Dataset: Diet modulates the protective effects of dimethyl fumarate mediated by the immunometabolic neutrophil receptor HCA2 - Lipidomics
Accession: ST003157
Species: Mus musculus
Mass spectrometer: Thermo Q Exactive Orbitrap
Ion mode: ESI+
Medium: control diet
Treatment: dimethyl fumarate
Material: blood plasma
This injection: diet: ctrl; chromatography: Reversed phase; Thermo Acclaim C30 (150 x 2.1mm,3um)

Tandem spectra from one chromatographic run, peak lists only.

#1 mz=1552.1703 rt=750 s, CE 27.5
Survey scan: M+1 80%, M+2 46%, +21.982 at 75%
- 157.4526 | 7
- 184.0739 | 100
- 191.5685 | 8
- 218.2598 | 8
- 234.9487 | 8
- 262.4684 | 7
- 743.2285 | 12

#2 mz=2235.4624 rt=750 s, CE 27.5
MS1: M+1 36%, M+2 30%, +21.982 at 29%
- 175.9275 | 18
- 186.0768 | 31
- 204.0873 | 100
- 264.2691 | 58
- 423.9579 | 23
- 457.6183 | 22
- 499.3096 | 22
- 672.0930 | 25
- 1197.8014 | 37

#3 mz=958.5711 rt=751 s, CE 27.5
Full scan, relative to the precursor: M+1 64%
- 86.0967 | 58
- 91.9490 | 67
- 91.9552 | 46
- 146.9821 | 100
- 216.9295 | 23
- 376.6661 | 22
- 523.0356 | 21
- 534.1884 | 22
- 617.5529 | 29
- 639.5322 | 91
- 763.5226 | 25
- 822.5580 | 27

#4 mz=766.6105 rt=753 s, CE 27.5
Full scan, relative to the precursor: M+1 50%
- 86.0967 | 4
- 184.0740 | 100

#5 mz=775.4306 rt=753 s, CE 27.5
- 91.9540 | 21
- 120.9668 | 24
- 132.9877 | 12
- 146.9827 | 8
- 164.0088 | 20
- 166.9784 | 9
- 176.9917 | 8
- 184.0739 | 100
- 185.0773 | 14
- 242.0673 | 7
- 250.9882 | 7
- 254.9232 | 7
- 341.0941 | 7
- 352.0631 | 41
- 408.0444 | 7
- 463.2158 | 8
- 634.5273 | 13
- 732.4996 | 14

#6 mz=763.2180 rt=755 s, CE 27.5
- 86.0966 | 4
- 184.0740 | 100
- 185.0775 | 6

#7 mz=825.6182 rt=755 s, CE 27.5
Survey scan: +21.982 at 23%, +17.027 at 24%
- 86.0968 | 7
- 91.9503 | 9
- 146.9822 | 9
- 184.0739 | 100
- 185.0778 | 13
- 642.5375 | 3

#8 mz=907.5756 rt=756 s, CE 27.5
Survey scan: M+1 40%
- 91.0787 | 30
- 91.9491 | 100
- 146.9822 | 47
- 257.1441 | 34
- 444.0605 | 30
- 617.5541 | 29
- 639.5348 | 80
- 763.2642 | 39

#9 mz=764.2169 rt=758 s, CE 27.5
- 86.0967 | 4
- 184.0740 | 100
- 185.0775 | 15
- 186.0782 | 3

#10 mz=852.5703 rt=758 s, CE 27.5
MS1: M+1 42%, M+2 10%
- 86.0967 | 30
- 91.9506 | 25
- 118.9893 | 5
- 146.9821 | 100
- 184.0747 | 26
- 188.0098 | 6
- 579.5355 | 42
- 601.5227 | 49
- 725.5082 | 38
- 784.5757 | 25

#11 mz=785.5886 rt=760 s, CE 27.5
- 86.0967 | 6
- 146.9823 | 8
- 184.0740 | 100

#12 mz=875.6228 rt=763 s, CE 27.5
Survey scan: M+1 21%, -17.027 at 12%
- 86.0967 | 27
- 91.9478 | 24
- 91.9540 | 45
- 128.8569 | 13
- 146.9826 | 23
- 184.0742 | 99
- 209.9226 | 15
- 314.0885 | 15
- 453.9940 | 14
- 624.5710 | 100
- 748.5591 | 49
